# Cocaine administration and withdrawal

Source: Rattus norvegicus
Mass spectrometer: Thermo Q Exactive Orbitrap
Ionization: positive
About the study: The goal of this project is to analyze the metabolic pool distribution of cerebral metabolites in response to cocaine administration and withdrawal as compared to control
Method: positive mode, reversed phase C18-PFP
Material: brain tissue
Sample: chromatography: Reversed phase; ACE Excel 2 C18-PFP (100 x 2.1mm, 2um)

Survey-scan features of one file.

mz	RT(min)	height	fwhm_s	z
530.2	2.46	2.7e4	4	-
329.2	2.46	2.6e4	12	-
757.9	2.46	1.1e5	2	-
631.7	2.46	1.0e5	2	1
262.2	2.46	6.9e4	3	-
370.3	2.46	5.7e4	4	-
732.0	2.46	5.5e4	2	-
283.2	2.46	5.2e4	2	-
486.8	2.46	4.2e4	3	-
305.3	2.46	3.8e4	2	-
356.2	2.46	3.6e4	4	-
389.2	2.46	3.0e4	5	-
590.8	2.46	2.9e4	2	-
669.2	2.46	2.7e4	9	-
914.9	2.46	2.6e4	3	-
608.3	2.47	5.2e4	4	1
446.9	2.47	4.3e4	2	-
843.3	2.47	4.2e4	2	-
430.0	2.47	3.7e4	3	-
662.4	2.47	3.2e4	2	-
314.1	2.48	9.9e4	2	1
813.0	2.48	8.0e4	2	1
583.9	2.48	3.9e4	3	-
240.3	2.48	3.3e4	3	-
207.2	2.49	8.1e4	4	-
576.8	2.49	4.0e4	5	-
387.1	2.49	3.6e4	4	-
545.4	2.49	2.8e4	3	-
537.5	2.49	8.2e4	2	1
388.1	2.49	2.7e4	3	-
360.4	2.50	1.1e5	3	-
228.2	2.50	5.5e4	19	-
426.0	2.50	5.0e4	3	-
659.2	2.50	4.3e4	2	-
494.6	2.50	4.2e4	2	-
457.4	2.51	9.1e4	3	-
761.4	2.51	8.9e4	2	-
218.1	2.51	5.5e4	2	-
519.3	2.51	3.9e4	3	1
184.2	2.51	3.2e4	17	-
571.3	2.51	1.2e5	2	-
720.6	2.51	6.2e4	5	-
307.2	2.51	4.4e4	2	-
181.1	2.52	1.0e5	19	-
488.6	2.52	9.3e4	2	1
456.4	2.52	3.8e4	2	-
683.9	2.52	3.0e4	3	1
366.7	2.53	6.5e4	3	-
398.2	2.53	4.9e4	2	-
721.2	2.53	4.7e4	4	1
438.3	2.53	4.5e4	2	-
796.2	2.53	3.0e4	2	-
401.6	2.53	2.9e4	7	-
357.4	2.53	2.7e4	3	-
534.9	2.53	3.2e4	2	-
498.3	2.53	2.8e4	2	-
348.2	2.54	5.1e4	5	-
804.2	2.54	2.7e4	4	-
179.2	2.55	4.4e4	3	-
544.1	2.55	3.3e4	2	-
983.4	2.55	4.8e4	3	-
803.5	2.55	3.8e4	2	1
330.1	2.55	3.8e4	4	-
295.3	2.55	3.5e4	6	-
460.1	2.55	3.1e4	4	-
233.2	2.55	2.6e4	6	-
648.2	2.56	7.1e4	4	-
532.0	2.56	4.6e4	2	-
556.1	2.56	3.3e4	6	-
361.1	2.57	9.9e4	2	-
363.3	2.57	7.6e4	2	-
300.1	2.57	6.6e4	3	-
448.9	2.57	5.9e4	2	-
192.2	2.57	5.2e4	2	-
443.9	2.57	5.1e4	2	-
349.0	2.57	5.1e4	2	-
557.8	2.57	5.0e4	4	-
322.2	2.57	4.6e4	3	-
356.1	2.57	3.7e4	3	-
432.8	2.57	3.4e4	5	-
557.0	2.57	3.3e4	3	-
754.1	2.57	3.2e4	3	-
524.6	2.57	3.1e4	2	-
629.9	2.57	2.9e4	3	-
358.0	2.57	9.9e4	2	-
448.2	2.57	6.4e4	3	-
544.7	2.57	6.0e4	3	-
558.6	2.57	6.0e4	4	-
557.5	2.57	5.7e4	3	-
610.1	2.57	4.8e4	4	1
446.7	2.57	4.6e4	3	-
607.8	2.57	4.2e4	3	-
335.3	2.57	4.1e4	4	-
658.6	2.57	3.8e4	6	-
280.1	2.57	3.0e4	2	-
515.0	2.57	3.0e4	4	-
648.7	2.57	2.9e4	3	-
299.2	2.57	2.9e4	5	-
277.3	2.57	2.8e4	2	-
269.1	2.57	2.7e4	2	-
